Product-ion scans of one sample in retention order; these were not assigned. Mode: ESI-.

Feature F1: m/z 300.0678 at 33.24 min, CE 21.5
moz = [71.0004,71.0046,112.9842,182.9828,187.9407,211.9386,231.9318,243.9292,255.9288,261.8912,263.8894,291.9011]
rel_int = [17,10,100,5,13,9,11,10,24,5,7,5]

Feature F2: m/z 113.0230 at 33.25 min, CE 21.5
moz = [59.0488,68.9942]
rel_int = [2,100]

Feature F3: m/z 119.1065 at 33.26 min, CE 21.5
moz = [61.9869,71.0769,100.9244,101.9222]
rel_int = [55,37,100,37]

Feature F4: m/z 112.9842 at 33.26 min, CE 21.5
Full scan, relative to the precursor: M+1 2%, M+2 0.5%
moz = [59.0487,68.9942,112.9842]
rel_int = [2,100,11]

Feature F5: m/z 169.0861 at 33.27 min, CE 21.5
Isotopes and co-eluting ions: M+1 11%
moz = [57.9994,97.8639,102.0080,110.0526,125.0959,143.9777,158.0188,164.0560,169.0860]
rel_int = [7,7,7,7,100,8,8,9,32]

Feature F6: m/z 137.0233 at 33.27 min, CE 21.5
moz = [93.0334,93.0443,137.0235]
rel_int = [85,70,100]

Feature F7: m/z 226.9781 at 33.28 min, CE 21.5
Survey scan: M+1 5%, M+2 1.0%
moz = [68.9942,112.9842]
rel_int = [8,100]

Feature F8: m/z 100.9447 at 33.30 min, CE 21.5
moz = [64.9028,100.9446]
rel_int = [2,100]

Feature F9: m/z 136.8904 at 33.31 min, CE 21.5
moz = [70.9701,93.0331,93.0443,136.8905]
rel_int = [15,11,10,100]

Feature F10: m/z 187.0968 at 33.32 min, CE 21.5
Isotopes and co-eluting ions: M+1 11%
moz = [82.0449,99.9244,125.0958,142.8971,143.8976,158.8917,159.8931,187.0966]
rel_int = [3,7,46,15,16,17,27,100]

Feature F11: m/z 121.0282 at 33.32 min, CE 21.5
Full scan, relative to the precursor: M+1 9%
moz = [70.1628,70.1671,71.3006,94.0284,121.0281]
rel_int = [17,10,3,3,100]

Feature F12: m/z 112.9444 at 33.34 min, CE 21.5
moz = [68.9942]
rel_int = [100]

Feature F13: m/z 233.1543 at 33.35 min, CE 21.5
moz = [112.9843,125.8453,137.0029,138.9987,157.8840,158.8835,158.8931,159.8929,188.9421,200.9394,201.9404,233.1543]
rel_int = [10,2,2,34,5,2,3,8,4,22,19,100]

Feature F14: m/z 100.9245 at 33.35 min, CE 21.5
moz = [52.9864,63.0125,66.0408,77.9948,100.9245]
rel_int = [4,4,4,4,100]

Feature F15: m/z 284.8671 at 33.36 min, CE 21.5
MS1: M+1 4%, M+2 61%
moz = [112.9842,158.8894,252.8770,284.8673]
rel_int = [14,9,100,3]

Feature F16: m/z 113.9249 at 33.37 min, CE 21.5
moz = [57.0330,59.0487,68.9942,69.9976,97.9298,113.9249]
rel_int = [4,5,100,88,4,22]

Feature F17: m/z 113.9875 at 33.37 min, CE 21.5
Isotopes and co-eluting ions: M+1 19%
moz = [57.0330,59.0486,68.9942,69.9976,97.9298,113.9875]
rel_int = [4,6,100,93,3,15]

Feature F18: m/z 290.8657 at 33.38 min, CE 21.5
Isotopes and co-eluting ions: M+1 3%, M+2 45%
moz = [164.8877,258.8757,290.8662]
rel_int = [10,100,4]

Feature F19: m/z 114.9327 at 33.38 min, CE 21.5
moz = [68.9942,71.0751,97.9296,98.0115,99.9244,114.9327]
rel_int = [100,19,12,4,41,85]

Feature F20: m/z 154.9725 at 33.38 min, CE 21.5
moz = [58.9899,60.9856,68.9942,101.0368,112.9842,154.9726]
rel_int = [11,24,15,3,100,4]

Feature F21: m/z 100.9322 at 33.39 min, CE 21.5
moz = [92.0367,100.9321]
rel_int = [2,100]

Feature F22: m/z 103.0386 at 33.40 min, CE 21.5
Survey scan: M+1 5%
moz = [57.0331,59.0486,67.9784,103.0388]
rel_int = [100,39,7,22]

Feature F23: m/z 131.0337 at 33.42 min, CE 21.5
moz = [87.0436,99.9240,113.9253,131.0337]
rel_int = [100,58,84,43]

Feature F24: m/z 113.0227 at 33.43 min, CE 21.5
moz = [59.0487,68.9942]
rel_int = [2,100]

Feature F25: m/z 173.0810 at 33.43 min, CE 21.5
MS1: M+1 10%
moz = [59.0123,61.9866,70.9999,71.0041,76.9576,78.9528,111.0802,112.9842,166.1248,173.0810]
rel_int = [12,7,23,15,10,12,48,23,6,100]

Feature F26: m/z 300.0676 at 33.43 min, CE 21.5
moz = [74.0994,80.9495,112.9842,187.9407,211.9384,224.8159,231.9314,243.9293,247.0342,255.9289,263.8880]
rel_int = [4,4,100,16,9,4,10,7,5,20,6]

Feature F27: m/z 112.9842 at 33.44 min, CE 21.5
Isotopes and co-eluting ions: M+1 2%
moz = [68.9942,112.9842]
rel_int = [100,10]

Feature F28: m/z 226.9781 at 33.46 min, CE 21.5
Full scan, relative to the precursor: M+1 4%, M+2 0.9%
moz = [68.9942,112.9842]
rel_int = [8,100]

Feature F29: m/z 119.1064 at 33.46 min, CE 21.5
moz = [61.9868,63.9029,100.9244,101.9225]
rel_int = [49,29,100,55]

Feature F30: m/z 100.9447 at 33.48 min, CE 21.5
moz = [99.9243,100.9245,100.9321,100.9446]
rel_int = [33,44,100,90]

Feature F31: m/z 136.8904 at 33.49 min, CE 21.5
moz = [70.9694,72.0066,93.0332,93.0442,136.8905]
rel_int = [14,3,17,12,100]

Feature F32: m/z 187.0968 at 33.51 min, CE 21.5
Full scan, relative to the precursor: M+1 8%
moz = [68.0375,99.9242,100.9320,115.9198,125.0957,142.8972,143.8981,158.8920,159.8927,187.0968]
rel_int = [3,5,3,4,43,15,12,24,28,100]

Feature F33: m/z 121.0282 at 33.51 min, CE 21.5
moz = [74.9616,80.8754,108.0747,121.0282]
rel_int = [3,3,4,100]

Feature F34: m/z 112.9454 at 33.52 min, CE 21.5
moz = [68.9942]
rel_int = [100]

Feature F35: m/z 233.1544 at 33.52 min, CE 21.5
moz = [85.0291,112.9843,137.0029,138.9989,157.8843,158.8831,158.8931,159.8928,188.9415,200.9394,201.9401,208.7955,233.1544]
rel_int = [2,10,2,27,7,2,3,6,7,20,21,2,100]

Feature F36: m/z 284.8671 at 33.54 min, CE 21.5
moz = [112.9842,158.8893,252.8770,284.8673]
rel_int = [17,10,100,4]

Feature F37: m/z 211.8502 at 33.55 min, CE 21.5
moz = [55.0127,96.1215,118.9229,179.8582,180.8584,211.8482]
rel_int = [2,2,15,100,41,14]

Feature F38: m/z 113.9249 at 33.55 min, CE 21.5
moz = [57.0329,59.0486,68.9942,69.9976,97.9296,113.9248]
rel_int = [3,6,100,93,3,26]

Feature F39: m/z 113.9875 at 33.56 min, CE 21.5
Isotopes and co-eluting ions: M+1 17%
moz = [57.0329,59.0486,68.9942,69.9976,97.9299,113.9877]
rel_int = [4,5,100,84,3,17]

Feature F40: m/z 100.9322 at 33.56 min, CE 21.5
moz = [99.9242,100.9245,100.9321,100.9446]
rel_int = [28,49,100,80]

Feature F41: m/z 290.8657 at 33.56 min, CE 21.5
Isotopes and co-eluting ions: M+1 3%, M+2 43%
moz = [164.8876,258.8757,290.8658]
rel_int = [10,100,4]

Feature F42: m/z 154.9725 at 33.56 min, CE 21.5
moz = [58.9900,60.9856,68.9943,101.0373,112.9842,113.9874]
rel_int = [12,27,17,3,100,2]

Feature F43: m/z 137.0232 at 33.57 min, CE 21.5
moz = [82.0859,93.0331,93.0443,95.8568,137.0232]
rel_int = [15,76,61,18,100]

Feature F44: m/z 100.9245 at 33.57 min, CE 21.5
moz = [99.9243,100.9245,100.9321,100.9446]
rel_int = [26,56,100,90]

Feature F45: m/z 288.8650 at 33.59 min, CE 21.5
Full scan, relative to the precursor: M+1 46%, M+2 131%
moz = [71.0929,162.8868,256.8749,288.8647]
rel_int = [7,8,100,3]

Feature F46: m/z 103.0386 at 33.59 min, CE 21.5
moz = [57.0331,59.0487,76.9667,78.9239,103.0387]
rel_int = [100,24,7,7,18]

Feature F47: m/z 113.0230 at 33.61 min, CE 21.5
moz = [59.0488,68.9942]
rel_int = [2,100]

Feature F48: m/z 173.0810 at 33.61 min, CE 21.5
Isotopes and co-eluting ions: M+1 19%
moz = [76.9573,78.9533,104.9523,111.0801,112.9845,129.8783,145.8799,173.0810]
rel_int = [6,10,6,62,17,9,7,100]

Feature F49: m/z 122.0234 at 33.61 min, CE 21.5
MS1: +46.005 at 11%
moz = [61.9867,89.0786,94.0285,122.0234]
rel_int = [30,14,38,100]

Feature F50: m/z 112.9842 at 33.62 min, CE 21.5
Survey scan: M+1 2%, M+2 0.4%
moz = [59.0488,68.9942,112.9842]
rel_int = [2,100,10]

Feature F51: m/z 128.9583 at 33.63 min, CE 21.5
moz = [61.9869,101.0060,120.9151]
rel_int = [100,70,71]

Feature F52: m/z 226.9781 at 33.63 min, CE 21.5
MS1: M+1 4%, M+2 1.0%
moz = [68.9942,112.9842]
rel_int = [8,100]

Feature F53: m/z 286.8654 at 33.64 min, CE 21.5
moz = [112.9844,160.8881,173.0989,254.8752]
rel_int = [5,9,2,100]

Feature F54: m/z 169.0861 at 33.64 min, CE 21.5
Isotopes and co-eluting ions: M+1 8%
moz = [71.0486,109.0384,112.9772,125.0601,125.0958,169.0862]
rel_int = [11,6,5,6,100,37]

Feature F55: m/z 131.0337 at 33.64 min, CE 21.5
moz = [64.0347,85.0644,87.0437,95.9832,113.9249,131.0334]
rel_int = [23,41,100,22,89,54]

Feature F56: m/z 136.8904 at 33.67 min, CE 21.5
moz = [70.9685,70.9728,93.0331,93.0444,133.8727,136.8905]
rel_int = [9,6,17,14,3,100]

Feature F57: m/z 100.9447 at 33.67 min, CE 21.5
moz = [99.9244,100.9245,100.9321,100.9446]
rel_int = [29,51,100,95]

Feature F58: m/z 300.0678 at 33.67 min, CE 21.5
moz = [64.9026,73.9880,112.9842,141.0085,187.9413,211.9385,231.9310,243.9300,255.9294,263.8904,292.8818]
rel_int = [5,5,100,5,13,11,11,8,27,7,5]

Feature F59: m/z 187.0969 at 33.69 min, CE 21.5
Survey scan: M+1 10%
moz = [116.9275,125.0958,130.0716,136.0559,142.8966,143.8972,158.8924,159.8929,187.0968]
rel_int = [4,44,3,3,14,16,18,33,100]

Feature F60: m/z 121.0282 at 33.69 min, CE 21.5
moz = [71.9462,78.0657,94.0286,96.0439,121.0281]
rel_int = [3,3,4,3,100]

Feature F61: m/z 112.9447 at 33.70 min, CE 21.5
moz = [68.9942]
rel_int = [100]

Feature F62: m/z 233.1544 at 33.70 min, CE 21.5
moz = [101.9319,112.9840,138.9987,157.8842,158.8829,158.8936,159.8927,176.9414,188.9418,200.9397,201.9403,233.1543]
rel_int = [2,8,28,6,2,3,7,2,4,19,22,100]

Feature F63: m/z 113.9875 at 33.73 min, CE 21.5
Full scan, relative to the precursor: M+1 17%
moz = [57.0330,59.0487,68.9942,69.9976,97.9298,113.9876]
rel_int = [2,3,100,84,3,24]

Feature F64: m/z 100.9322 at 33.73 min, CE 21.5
moz = [63.9692,83.9290,84.8911,100.9321]
rel_int = [2,2,2,100]

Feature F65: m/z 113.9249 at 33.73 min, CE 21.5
moz = [57.0331,59.0487,68.9942,69.9976,113.9249]
rel_int = [4,4,100,90,23]

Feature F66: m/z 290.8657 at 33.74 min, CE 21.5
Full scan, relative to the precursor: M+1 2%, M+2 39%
moz = [164.8876,258.8757,290.8652]
rel_int = [11,100,3]

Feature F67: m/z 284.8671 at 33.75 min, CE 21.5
moz = [112.9840,158.8889,252.8769,284.8676]
rel_int = [15,11,100,3]

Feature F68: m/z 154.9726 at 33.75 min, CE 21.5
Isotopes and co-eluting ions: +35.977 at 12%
moz = [58.9899,60.9856,68.9942,111.0796,112.9842,154.9718]
rel_int = [14,27,16,3,100,3]

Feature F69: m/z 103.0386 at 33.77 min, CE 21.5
moz = [57.0331,59.0487,74.8963,103.0387]
rel_int = [100,21,7,22]

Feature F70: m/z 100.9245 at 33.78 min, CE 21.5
moz = [92.0179,95.0832,100.9245]
rel_int = [4,5,100]

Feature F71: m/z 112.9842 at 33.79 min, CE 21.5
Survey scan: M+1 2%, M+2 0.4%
moz = [68.9942,112.9842]
rel_int = [100,9]

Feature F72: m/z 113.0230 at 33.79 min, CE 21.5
moz = [59.0487,68.9942]
rel_int = [2,100]

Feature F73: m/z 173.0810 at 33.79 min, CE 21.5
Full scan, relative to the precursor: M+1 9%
moz = [78.9527,95.9609,104.9523,105.0791,111.0802,112.9840,150.8954,156.8935,173.0811]
rel_int = [9,6,7,5,59,23,5,7,100]

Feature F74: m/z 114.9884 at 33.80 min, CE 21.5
moz = [68.9942,97.9301,99.9243,114.9884]
rel_int = [100,11,69,16]

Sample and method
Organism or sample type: Solanum lycopersicum
Acquired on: Thermo Q Exactive Plus Orbitrap
Preparation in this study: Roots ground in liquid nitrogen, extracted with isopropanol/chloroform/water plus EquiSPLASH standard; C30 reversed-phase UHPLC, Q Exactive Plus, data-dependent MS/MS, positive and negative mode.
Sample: method: C30 reversed phase, negative mode; material: roots; extract: isopropanol/chloroform/methanol lipid extraction; strain: Moneymaker; treatment: hypoxia (48 h waterlogging)
Title: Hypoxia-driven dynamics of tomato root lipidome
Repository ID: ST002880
